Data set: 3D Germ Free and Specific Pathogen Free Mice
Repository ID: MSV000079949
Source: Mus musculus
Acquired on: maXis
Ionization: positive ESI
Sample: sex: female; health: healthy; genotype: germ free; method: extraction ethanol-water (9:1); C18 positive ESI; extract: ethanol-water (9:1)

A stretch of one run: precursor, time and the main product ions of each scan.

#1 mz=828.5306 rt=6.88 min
n;m/z;intensidad
1;537.3915;23
2;524.2722;14
3;519.3247;37
4;518.3833;14
5;518.3220;100
6;489.3492;13
7;463.2182;13
8;459.2439;45
9;117.0990;27
10;104.1184;13

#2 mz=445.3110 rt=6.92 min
n;m/z;intensidad
1;445.3103;100
2;351.1920;12
3;307.0061;13
4;278.9675;12
5;277.1080;12
6;207.1332;12
7;201.0309;14
8;189.0072;12
9;163.0836;14
10;161.0995;11

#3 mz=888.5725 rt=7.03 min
n;m/z;intensidad
1;591.3945;16
2;546.3412;16
3;545.3391;61
4;544.3386;100
5;485.2622;33
6;390.7016;16
7;185.0921;17
8;184.0779;40
9;131.0914;17
10;104.1138;24

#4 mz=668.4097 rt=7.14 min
n;m/z;intensidad
1;619.3704;24
2;527.3242;20
3;496.3875;17
4;383.1815;19
5;367.2414;13
6;351.1895;13
7;349.2390;15
8;185.0822;18
9;184.0771;100
10;77.0208;13

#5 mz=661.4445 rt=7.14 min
n;m/z;intensidad
1;661.4476;100
2;421.1777;15
3;369.3013;16
4;361.2057;19
5;343.2195;23
6;321.1359;16
7;318.2130;16
8;317.2076;20
9;265.1345;16
10;184.0769;63

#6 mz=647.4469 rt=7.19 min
n;m/z;intensidad
1;351.1794;22
2;350.2358;29
3;349.2372;36
4;339.1884;22
5;335.2188;40
6;318.2115;53
7;317.2101;51
8;247.1308;49
9;184.0748;100
10;177.0530;22

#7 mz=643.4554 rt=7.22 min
n;m/z;intensidad
1;350.2390;20
2;349.2347;97
3;318.2119;50
4;317.2092;100
5;315.1943;13
6;297.1868;10
7;291.1918;9
8;290.1717;9
9;207.1057;9
10;184.0773;33

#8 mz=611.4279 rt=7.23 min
n;m/z;intensidad
1;467.2105;15
2;371.1726;13
3;367.2271;21
4;318.2134;48
5;317.2104;100
6;265.1728;13
7;184.0757;55
8;146.1646;13
9;136.1019;14
10;88.0586;13

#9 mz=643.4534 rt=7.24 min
n;m/z;intensidad
1;461.2785;19
2;365.1387;20
3;351.2458;14
4;350.2455;33
5;349.2964;15
6;349.2372;100
7;318.2098;14
8;317.2106;78
9;293.1692;15
10;184.0772;28

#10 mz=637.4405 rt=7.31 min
n;m/z;intensidad
1;634.3681;12
2;344.2216;15
3;343.2223;17
4;342.2082;23
5;341.2099;55
6;325.2189;10
7;318.2100;27
8;317.2074;100
9;315.1879;14
10;184.0744;58

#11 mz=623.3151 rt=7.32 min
n;m/z;intensidad
1;623.3145;76
2;461.2635;20
3;444.2549;26
4;443.2554;29
5;341.3033;100
6;284.0203;18
7;283.0207;84
8;265.0084;38
9;203.0524;34
10;184.0757;81

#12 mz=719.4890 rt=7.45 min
n;m/z;intensidad
1;719.4915;100
2;681.8239;20
3;602.3224;17
4;565.3995;15
5;380.2372;18
6;373.2326;18
7;258.1508;18
8;184.0770;88
9;133.1111;16
10;87.0489;16
